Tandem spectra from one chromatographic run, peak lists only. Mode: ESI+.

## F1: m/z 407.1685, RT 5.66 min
203.1070/37
283.1307/43
301.1420/51
311.1261/37
315.1578/50
329.1368/45
329.1729/37
343.1542/56
343.1821/48
345.1649/51
347.1472/46
361.1629/54
363.1761/55
371.1442/38
375.1404/73
389.1534/90
389.1982/65
407.1637/1000

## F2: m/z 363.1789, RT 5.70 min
144.0649/55
243.1362/57
257.1158/69
257.1518/62
271.1293/55
271.1674/64
285.1472/66
299.1260/56
299.1617/151
303.1234/73
303.1544/74
315.0625/104
317.1371/64
317.1724/128
327.1567/109
345.1311/84
345.1676/204
363.1747/1000

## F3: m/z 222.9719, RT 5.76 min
95.0597/21
96.0674/214
222.9715/1000

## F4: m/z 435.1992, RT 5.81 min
123.0797/86
311.1622/63
329.1721/59
353.1709/73
357.1668/69
371.1820/102
373.1601/70
375.1383/58
375.1798/67
389.1541/65
389.1968/59
391.1681/69
399.1801/71
403.1283/84
403.1753/60
417.1421/114
417.1940/118
435.2056/1000

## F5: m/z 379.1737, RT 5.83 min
233.1149/27
241.1223/27
259.1306/27
273.1473/42
287.1616/26
297.1463/31
301.1413/51
315.1572/71
317.1718/30
319.1524/54
333.1674/65
335.1466/29
343.1517/44
343.1876/32
347.1102/28
347.1456/38
361.1622/95
379.1702/1000

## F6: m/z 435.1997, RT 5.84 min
123.0798/102
311.1616/63
329.1346/67
353.1707/75
357.1676/72
359.1450/69
371.1446/54
371.1816/90
375.1390/72
375.1810/62
389.1953/56
391.1682/80
399.1770/55
403.1288/72
403.1764/78
417.1393/107
417.1913/125
435.2049/1000

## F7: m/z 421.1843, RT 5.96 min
297.1465/36
325.1417/61
329.1735/42
339.1568/40
343.1523/58
345.1649/35
357.1679/78
357.2048/37
359.1812/42
361.1628/65
375.1772/79
377.1541/44
377.1931/45
385.1592/62
389.1557/52
403.1703/102
403.2165/61
421.1804/1000

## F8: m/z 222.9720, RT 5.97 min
95.0596/18
96.0674/205
217.0637/10
222.9714/1000

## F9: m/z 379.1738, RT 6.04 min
123.0796/42
231.1364/46
255.1365/57
259.1319/42
273.1457/54
283.1315/44
287.1216/37
291.1560/49
297.1455/42
301.1409/79
315.1566/101
317.1741/39
319.1510/100
333.1676/114
343.1510/64
347.1451/71
361.1615/173
379.1696/1000

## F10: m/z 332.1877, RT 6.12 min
167.0875/59
169.1037/243
184.1142/178
186.1303/101
198.1478/308
202.1249/642
213.0932/47
230.1192/80
248.1301/1000
270.1877/70
286.1488/43
286.1846/52
296.1664/178
314.1389/80
314.1760/93
332.1847/578

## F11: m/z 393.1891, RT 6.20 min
123.0805/292
275.1276/294
287.1270/293
287.1628/342
297.1451/464
301.1439/309
315.1587/559
329.1384/317
329.1740/656
333.1322/435
333.1688/571
347.1806/608
349.1619/297
357.1693/495
361.1312/421
361.1583/551
375.1360/373
375.1765/1000

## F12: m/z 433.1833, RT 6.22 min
165.0896/53
177.0901/93
189.0898/42
327.1567/39
337.1415/38
341.1765/42
355.1526/52
355.1887/41
369.2026/43
371.1815/49
373.1608/46
387.1774/50
389.1914/49
397.1984/53
401.1552/75
415.1673/89
415.2159/70
433.1794/1000

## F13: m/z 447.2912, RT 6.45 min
429.1823/8
447.2899/1000

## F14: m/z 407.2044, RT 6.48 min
283.1328/45
283.1690/43
287.1265/47
311.1630/48
319.1874/46
329.1371/58
329.1743/67
343.1533/57
343.1893/46
347.1480/45
347.1830/69
363.1740/87
371.1821/81
375.1366/116
375.1785/66
389.1505/62
389.1966/115
407.2075/1000

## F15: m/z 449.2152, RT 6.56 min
135.0800/68
151.0735/64
173.0944/48
191.1057/50
193.0829/47
195.0994/49
215.1043/54
271.1300/51
361.1602/48
385.1993/72
389.1923/49
403.1708/50
413.1904/49
417.1449/109
417.1867/47
431.1516/88
431.2082/91
449.2205/1000

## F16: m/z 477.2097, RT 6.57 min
109.0635/61
121.0998/37
123.0790/43
133.0993/35
149.0945/37
177.0884/37
179.1045/37
181.0843/36
191.1049/37
203.1039/42
349.1576/42
413.1895/40
415.2050/55
417.1842/48
433.1788/47
445.1772/63
459.1912/110
477.2059/1000

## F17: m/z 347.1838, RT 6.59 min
241.1224/45
245.1142/43
255.1361/45
255.1729/59
259.1682/42
269.1523/67
273.1832/95
283.1673/84
287.1250/64
287.1623/82
301.1420/40
301.1772/146
311.1617/83
315.1239/41
329.1363/57
329.1721/209
329.2081/43
347.1808/1000

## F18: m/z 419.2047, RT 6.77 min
313.1762/31
327.1559/35
341.1694/36
343.1483/34
355.1855/73
357.1996/46
359.1465/46
359.1809/42
373.1589/43
373.1972/65
375.1755/51
383.1811/42
383.2160/36
387.1362/70
387.1798/61
401.1500/71
401.1947/83
419.2067/1000

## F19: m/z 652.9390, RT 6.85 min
86.0957/49
149.9943/75
168.0047/335
180.0046/55
218.0565/43
236.0669/951
245.9520/80
372.8557/1000
389.8821/182

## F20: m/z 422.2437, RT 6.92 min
390.2175/1000
422.2481/195

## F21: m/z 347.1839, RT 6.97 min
217.1211/43
241.1211/33
245.1149/38
255.1367/32
255.1727/34
269.1522/58
273.1839/59
283.1671/70
287.1623/70
301.1420/38
301.1773/121
311.1618/54
315.1200/36
315.1565/42
329.1356/45
329.1721/164
329.2089/43
347.1805/1000

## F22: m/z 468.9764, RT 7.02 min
169.0123/58
174.0666/125
175.0742/51
176.0779/5
186.0148/17
300.9702/10
324.0616/7
326.9495/12
342.0714/12
468.9752/1000

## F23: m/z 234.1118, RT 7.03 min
56.0489/40
74.0230/46
100.0384/101
135.0795/350
145.0635/51
145.1002/103
147.0795/213
155.0843/71
161.0950/338
173.0949/1000
190.0401/168
194.0347/52
198.0450/78
214.0397/154
218.0349/56
222.0451/190
234.1136/763

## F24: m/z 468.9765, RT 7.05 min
169.0123/58
174.0666/124
175.0743/49
186.0149/16
300.9706/9
324.0606/6
326.9493/12
342.0713/12
468.9753/1000

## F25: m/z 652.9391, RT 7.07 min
61.9985/55
66.9935/52
85.8635/71
108.8745/58
122.0005/98
152.0216/63
168.0048/310
171.0791/67
171.1169/84
190.0622/140
236.0668/799
245.9527/116
268.1543/57
372.8561/1000
389.8787/244
518.3743/59
597.1906/71
621.2700/65

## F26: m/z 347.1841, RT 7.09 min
173.0954/37
241.1564/37
255.1370/41
255.1729/43
259.1665/37
269.1519/62
273.1459/45
283.1674/65
287.1243/55
287.1615/74
297.1479/41
301.1773/111
311.1620/66
315.1210/38
315.1560/65
329.1362/52
329.1721/163
347.1803/1000

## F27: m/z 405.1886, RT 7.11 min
189.0915/28
261.1472/31
267.1383/32
273.1471/31
317.2096/46
323.1637/30
327.1598/31
331.1885/64
341.1744/52
343.1880/28
345.1679/48
359.1859/50
361.1952/50
373.1239/33
373.1621/54
387.1781/85
387.2136/65
405.1846/1000

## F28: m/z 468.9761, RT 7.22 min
169.0122/49
174.0666/110
175.0744/42
186.0145/14
300.9708/11
324.0607/6
326.9498/12
342.0721/13
468.9752/1000

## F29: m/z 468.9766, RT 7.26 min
169.0122/53
174.0665/109
175.0743/44
186.0148/16
300.9702/9
324.0603/5
326.9501/10
327.0473/6
342.0707/11
468.9750/1000

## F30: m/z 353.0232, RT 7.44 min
123.0804/209
135.0803/162
151.0753/171
157.1009/172
173.0962/168
208.1450/330
229.1224/171
243.1385/178
248.9766/209
265.1595/165
275.1638/185
293.1518/220
307.1677/230
307.2050/202
311.1636/169
325.1779/224
335.0479/1000
335.1998/409

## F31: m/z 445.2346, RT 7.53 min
95.0851/496
107.0852/511
109.0642/476
119.0852/506
121.1007/451
133.1001/825
145.1004/529
149.0957/490
159.1155/762
161.0958/594
319.0779/707
353.1732/469
385.1988/569
399.2152/574
401.1865/813
413.1909/501
427.2045/1000
427.2455/515

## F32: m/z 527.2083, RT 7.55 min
183.0616/143
359.1650/68
367.1336/1000
381.1491/545

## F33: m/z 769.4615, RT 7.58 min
673.4091/21
691.4257/105
692.4300/46
709.4379/492
710.4406/220
751.4475/44
752.4504/29
769.4595/1000

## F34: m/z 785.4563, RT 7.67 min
671.3913/41
689.4104/117
707.4218/303
725.4318/924
726.4267/58
767.4497/120
785.4543/1000

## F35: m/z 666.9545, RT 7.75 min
86.0958/111
149.9944/131
182.0205/648
218.0568/85
245.9525/68
250.0828/1000
372.8561/718
389.8825/112

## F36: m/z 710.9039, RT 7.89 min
60.8896/56
77.0388/50
86.0960/130
119.0240/51
148.8068/51
165.9499/79
174.0171/52
193.9444/117
225.9695/656
234.0130/55
237.0450/59
245.9531/81
262.0061/168
294.0314/1000
306.8394/51
372.8554/736
389.8832/111
707.6122/54

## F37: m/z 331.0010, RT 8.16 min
98.9834/1000
174.9910/90
176.9880/155
313.1781/45

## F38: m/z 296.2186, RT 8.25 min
66.0947/23
198.8336/32
226.1284/34
235.9200/20
254.1247/27
254.1592/26
260.1721/37
264.1945/26
281.1288/44
296.2179/1000

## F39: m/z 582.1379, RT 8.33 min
474.2075/98
510.1828/532
546.1594/1000
582.1352/186

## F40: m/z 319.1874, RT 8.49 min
149.0959/20
175.1117/18
213.1273/19
227.1063/16
231.1373/17
245.1525/25
259.1301/21
259.1671/43
261.1469/17
273.1482/17
273.1831/31
283.1684/18
287.1271/18
287.1633/22
301.1434/20
301.1793/45
301.2159/32
319.1875/1000

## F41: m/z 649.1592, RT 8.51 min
127.1115/48
151.0756/49
176.9912/400
195.0018/710
269.0384/95
278.9834/46
320.3365/42
327.2517/105
349.2321/636
367.2433/1000
429.1980/437
432.9038/43
436.1647/41
447.2093/114
487.2850/205
503.2317/291
521.2438/581

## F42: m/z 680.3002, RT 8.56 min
156.1009/426
184.0717/97
196.1313/79
229.1199/70
264.1938/89
282.2044/235
292.1854/55
310.1989/368
365.2653/70
438.1078/102
460.3361/113
478.3440/105
516.3631/362
534.3753/1000
552.3740/501
606.2585/93
662.2836/162
680.2935/503

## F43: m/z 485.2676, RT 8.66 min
139.0146/235
213.0509/81
285.2407/1000
405.2376/53

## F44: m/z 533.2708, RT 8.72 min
84.0896/324
121.0997/318
133.0997/334
135.0794/326
151.0741/343
161.0940/409
163.1105/491
167.9553/322
184.0993/348
193.1214/306
203.1044/343
215.1048/344
217.1198/313
374.3026/518
405.2200/1000
510.0032/345
515.2548/647
524.6718/324

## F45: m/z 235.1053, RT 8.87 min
111.0529/212
151.0381/548
152.0414/30
235.1049/1000

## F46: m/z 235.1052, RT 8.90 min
111.0528/167
151.0381/464
235.1048/1000

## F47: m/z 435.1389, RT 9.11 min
355.2798/141
389.1053/225
394.1093/122
407.1159/269
412.1213/1000
430.1320/329
435.1410/101

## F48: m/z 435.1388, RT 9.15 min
355.2797/175
389.1051/293
394.1111/87
407.1160/372
412.1213/1000
430.1321/302
435.1393/88

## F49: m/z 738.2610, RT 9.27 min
400.2294/54
574.3693/1000
575.3724/158
576.3846/236

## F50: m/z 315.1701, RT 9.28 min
154.1077/510
155.1113/40
170.0847/929
171.0883/70
186.1639/41
315.1695/1000

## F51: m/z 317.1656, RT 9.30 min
154.1074/344
155.1110/30
156.1135/31
170.0844/127
171.0880/48
172.0801/517
186.1636/33
317.1662/1000

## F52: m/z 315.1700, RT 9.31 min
154.1077/349
170.0847/637
186.1639/32
315.1692/1000

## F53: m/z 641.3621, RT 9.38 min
323.0847/40
367.1100/35
411.1355/44
455.1621/270
499.3577/142
535.2964/34
561.3931/807
562.3969/38
623.3470/99
641.3597/1000

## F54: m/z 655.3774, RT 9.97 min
367.1106/62
411.1369/44
455.1624/556
456.1659/104
513.3729/109
514.3761/34
575.4092/841
576.4125/280
577.4152/50
637.3649/81
655.3751/1000

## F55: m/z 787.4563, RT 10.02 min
184.0717/81
323.0819/41
367.1098/80
411.1373/60
455.1615/57
499.1881/69
543.2100/37
587.2399/269
588.2420/55
645.4485/152
646.4503/58
681.3872/36
707.4865/843
708.4890/327
769.4414/119
770.4473/38
787.4520/1000

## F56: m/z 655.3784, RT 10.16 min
367.1106/69
411.1365/48
455.1629/540
456.1659/89
513.3734/123
514.3776/35
575.4097/875
576.4128/278
637.3657/78
655.3757/1000

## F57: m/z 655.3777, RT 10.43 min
367.1104/49
455.1624/428
513.3738/110
575.4092/837
576.4136/83
637.3644/79
655.3757/1000

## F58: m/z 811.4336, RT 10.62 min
86.9739/59
133.0846/59
177.7998/61
184.0716/98
201.9092/57
265.0602/425
266.0637/253
267.0652/96
335.1393/722
336.1417/907
337.1453/248
344.3084/57
353.8660/55
371.1576/81
405.2158/602
406.2198/1000
407.2233/579
582.2041/65

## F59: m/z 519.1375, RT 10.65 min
91.0566/130
149.0439/178
167.0544/332
223.0621/56
239.0937/92
281.0490/146
299.0598/1000
344.9743/246
359.0262/125
415.0347/73

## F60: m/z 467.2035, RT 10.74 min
198.9636/371
242.9532/299
311.0882/530
355.0777/1000
356.0809/48
467.2021/993

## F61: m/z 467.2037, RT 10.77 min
198.9634/374
242.9530/293
311.0878/528
355.0773/972
467.2017/1000

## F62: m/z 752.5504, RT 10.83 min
75.1053/44
89.0597/68
148.1033/42
177.0212/82
184.0723/420
188.0291/47
227.1995/1000
313.2920/65
331.3008/181
405.3173/45
616.2084/54

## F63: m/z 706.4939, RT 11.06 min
111.1371/580
114.9478/554
118.9541/627
125.8415/686
152.8410/620
162.8656/596
167.8046/577
303.7772/559
433.7049/729
523.2959/1000
614.2519/629
657.7961/651
681.3554/670

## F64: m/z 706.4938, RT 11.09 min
66.0694/540
71.0823/506
74.0387/505
82.8802/489
84.8718/470
87.0305/577
89.0679/504
123.0107/521
145.8267/557
161.9335/546
198.2062/569
250.1644/591
273.8651/590
339.1189/852
341.0266/1000
357.7211/646
473.3634/621

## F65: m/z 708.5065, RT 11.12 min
227.1986/183
439.1989/78
495.2618/1000
496.2643/66
497.2698/66
551.3240/990
553.3297/81
607.3860/363
663.4473/50

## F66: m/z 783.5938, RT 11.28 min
199.1306/8
227.1990/13
405.1895/10
406.1969/6
411.2657/6
482.3318/6
527.3540/19
555.3784/9
583.4048/9
672.6018/6
783.5886/1000

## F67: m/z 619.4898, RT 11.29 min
323.2539/146
324.2563/22
363.1728/6
396.3415/7
397.3465/7
489.3467/9
619.4884/1000

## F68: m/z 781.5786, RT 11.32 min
59.0321/5
545.7281/6
723.1511/5
781.5748/1000

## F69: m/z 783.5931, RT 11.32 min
227.1992/7
425.1448/6
527.3456/15
555.3743/8
583.4108/12
783.5886/1000

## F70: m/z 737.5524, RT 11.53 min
367.1129/8
498.3741/19
737.5487/1000

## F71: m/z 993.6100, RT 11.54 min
83.0546/70
109.0901/66
120.8907/68
126.8909/65
133.0858/73
149.9853/73
227.1976/69
239.2624/65
385.1789/111
398.9096/91
453.0337/65
481.2723/197
535.3214/93
571.2900/66
681.3746/73
754.6125/68
843.1761/75
993.6065/1000

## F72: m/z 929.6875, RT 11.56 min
158.0797/16
159.0421/5
218.1009/14
243.9565/5
319.3654/5
536.3737/6
721.5089/7
929.6840/1000

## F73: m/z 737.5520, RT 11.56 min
498.3807/11
500.3968/6
553.3047/7
554.3110/10
737.5497/1000

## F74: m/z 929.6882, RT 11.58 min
158.0799/12
218.1012/11
321.0882/5
380.8610/5
429.4674/7
494.3843/7
708.6469/5
929.6832/1000

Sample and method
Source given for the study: environmental samples
MS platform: LTQ Orbitrap Elite
Material: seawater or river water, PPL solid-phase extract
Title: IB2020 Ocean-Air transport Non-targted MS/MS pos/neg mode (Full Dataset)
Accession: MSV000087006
